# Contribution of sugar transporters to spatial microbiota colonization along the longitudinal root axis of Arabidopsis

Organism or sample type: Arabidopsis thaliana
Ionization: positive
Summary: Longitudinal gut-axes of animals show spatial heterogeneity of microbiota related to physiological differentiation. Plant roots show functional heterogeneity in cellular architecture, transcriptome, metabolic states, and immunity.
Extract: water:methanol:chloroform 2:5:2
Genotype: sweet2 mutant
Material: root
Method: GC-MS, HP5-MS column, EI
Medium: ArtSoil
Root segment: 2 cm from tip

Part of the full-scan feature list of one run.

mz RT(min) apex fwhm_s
371.1 18.24 3.7e3 2
459.0 18.24 3.3e3 2
413.0 18.24 2.6e3 2
250.9 18.24 2.6e3 2
248.9 18.24 2.5e3 2
385.0 18.24 2.5e3 2
340.0 18.24 2.1e3 2
487.1 18.24 2.1e3 2
189.0 18.24 1.9e3 3
353.0 18.24 1.8e3 2
462.9 18.24 1.6e3 1
191.0 18.24 1.2e4 2
131.0 18.24 6.9e3 3
145.0 18.24 5.0e3 2
402.9 18.24 4.2e3 2
535.0 18.24 2.9e3 2
192.0 18.24 2.8e3 2
285.0 18.24 1.9e3 2
322.9 18.24 1.9e3 2
533.0 18.24 1.8e3 2
414.0 18.24 1.7e3 1
382.9 18.24 1.6e3 2
117.0 18.25 3.7e3 3
259.1 18.25 2.8e3 2
262.1 18.25 2.4e3 1
477.0 18.25 1.9e3 2
119.0 18.25 1.6e3 4
217.1 18.25 9.0e3 2
331.1 18.25 5.3e3 2
103.0 18.25 5.2e3 3
307.1 18.25 3.4e3 2
319.1 18.25 3.1e3 2
305.1 18.25 2.5e3 2
332.1 18.25 2.1e3 2
204.1 18.25 3.0e3 3
421.2 18.25 2.5e3 2
132.0 18.36 2.6e3 2
117.0 18.37 5.0e3 2
369.3 18.37 3.7e3 2
145.1 18.37 2.3e3 2
370.2 18.37 1.6e3 2
218.1 18.38 2.2e3 2
205.0 18.41 1.6e3 2
387.1 18.55 3.6e3 2
318.1 18.56 1.1e4 2
299.0 18.56 7.6e3 2
315.1 18.56 7.5e3 2
388.1 18.56 1.7e3 1
343.1 18.56 1.6e3 2
217.1 18.56 5.1e3 10
389.1 18.56 2.0e3 2
91.0 18.60 2.3e3 2
221.0 18.63 7.5e3 2
295.1 18.63 4.1e3 2
369.1 18.63 2.7e3 2
204.0 18.65 2.7e3 3
129.0 18.71 3.5e3 3
201.1 18.72 2.1e3 2
97.0 18.74 1.7e3 7
205.0 18.77 2.6e3 2
360.1 18.77 2.6e3 2
245.0 18.77 2.3e3 1
520.2 18.77 1.9e3 2
430.1 18.78 4.1e3 2
165.1 18.89 5.5e3 2
131.0 18.93 6.5e3 2
204.1 18.95 4.0e3 2
361.1 18.95 1.9e3 2
205.1 19.01 2.8e3 4
206.0 19.01 1.6e3 2
204.1 19.01 1.0e4 2
231.0 19.03 2.3e3 1
363.2 19.04 3.7e3 2
273.1 19.04 3.7e3 2
129.0 19.04 2.5e3 3
245.0 19.04 2.0e3 2
217.1 19.04 8.7e3 2
130.0 19.04 2.3e3 3
157.0 19.04 2.0e3 2
319.1 19.04 1.9e3 2
115.0 19.04 1.7e3 3
383.3 19.04 2.5e3 2
257.0 19.04 1.6e3 2
117.0 19.06 6.1e3 3
116.0 19.06 2.6e3 1
101.0 19.06 1.6e3 3
161.0 19.06 1.6e3 2
167.0 19.10 2.4e3 2
172.1 19.10 2.1e3 2
361.2 19.11 4.0e3 2
193.0 19.13 3.2e3 3
280.1 19.13 2.8e3 1
206.0 19.13 2.6e3 2
163.0 19.13 1.8e3 2
401.0 19.13 1.4e4 2
327.0 19.13 1.3e4 2
265.0 19.13 9.1e3 2
325.0 19.13 9.0e3 2
191.0 19.13 8.2e3 2
205.0 19.13 7.4e3 2
133.0 19.13 7.4e3 2
279.0 19.13 6.7e3 2
399.0 19.13 6.5e3 2
131.0 19.13 6.3e3 2
461.0 19.13 5.3e3 2
339.0 19.13 5.2e3 2
145.0 19.13 4.6e3 2
475.0 19.13 4.5e3 2
403.0 19.13 4.4e3 2
489.1 19.13 4.4e3 2
459.0 19.13 3.5e3 2
413.0 19.13 2.7e3 2
340.0 19.13 2.2e3 2
579.1 19.13 2.1e3 2
533.0 19.13 2.0e3 2
323.0 19.13 1.8e3 2
477.0 19.13 1.6e3 2
463.0 19.13 1.6e3 1
491.0 19.13 1.6e3 2
285.0 19.13 1.6e3 2
505.2 19.13 1.4e4 2
577.2 19.13 4.4e3 2
248.9 19.13 3.0e3 2
266.0 19.13 2.9e3 2
535.0 19.13 2.8e3 2
578.2 19.13 2.8e3 2
490.1 19.13 2.7e3 2
384.9 19.13 2.5e3 2
219.0 19.13 2.5e3 2
192.0 19.13 2.4e3 2
250.9 19.13 2.3e3 2
353.1 19.13 2.2e3 2
87.0 19.13 2.0e3 2
487.1 19.13 1.9e3 2
126.0 19.16 1.7e3 25
204.0 19.26 3.6e3 3
371.3 19.33 3.3e3 2
361.1 19.46 2.2e3 2
221.1 19.51 7.5e3 2
218.1 19.51 5.7e3 2
295.0 19.51 3.7e3 2
355.1 19.51 2.6e3 2
369.1 19.51 2.5e3 1
142.0 19.51 1.6e3 2
246.1 19.52 5.6e3 2
232.1 19.52 4.0e3 2
345.1 19.52 2.6e3 2
219.1 19.52 2.1e3 2
373.2 19.52 2.1e3 2
273.0 19.52 1.6e3 1
128.0 19.52 2.2e3 2
145.0 19.58 2.4e3 2
117.0 19.58 5.1e3 3
132.0 19.58 2.9e3 2
397.3 19.59 3.6e3 2
129.0 19.64 5.3e3 2
204.1 19.67 5.3e3 2
129.0 19.77 7.3e3 2
130.0 19.77 1.7e3 3
130.0 19.95 2.0e3 3
231.0 19.96 2.5e3 2
133.9 19.96 1.8e3 7
271.1 19.96 1.4e4 2
169.0 19.96 1.3e4 2
103.0 19.96 1.1e4 2
129.0 19.96 9.2e3 2
243.1 19.96 9.1e3 2
131.0 19.96 7.4e3 2
204.1 19.96 6.8e3 3
451.2 19.96 6.7e3 2
279.0 19.96 6.2e3 2
319.1 19.96 6.1e3 2
117.0 19.96 5.0e3 2
145.0 19.96 4.6e3 2
189.0 19.96 3.8e3 2
230.0 19.96 3.6e3 2
320.1 19.96 3.2e3 2
157.0 19.96 3.2e3 2
245.0 19.96 2.9e3 2
229.0 19.96 2.9e3 2
257.0 19.96 2.8e3 2
155.0 19.96 2.3e3 2
143.0 19.96 2.3e3 2
251.0 19.96 2.2e3 2
176.9 19.96 2.2e3 6
305.1 19.96 1.9e3 2
87.0 19.96 1.8e3 2
215.0 19.96 1.8e3 2
161.0 19.96 1.6e3 2
415.0 19.96 1.4e4 2
191.0 19.96 1.3e4 2
327.0 19.96 1.3e4 2
401.0 19.96 1.3e4 2
205.0 19.96 1.0e4 2
505.2 19.96 9.8e3 2
325.0 19.96 8.8e3 2
133.0 19.96 8.0e3 3
339.0 19.96 5.7e3 2
489.1 19.96 4.9e3 2
331.1 19.96 4.8e3 3
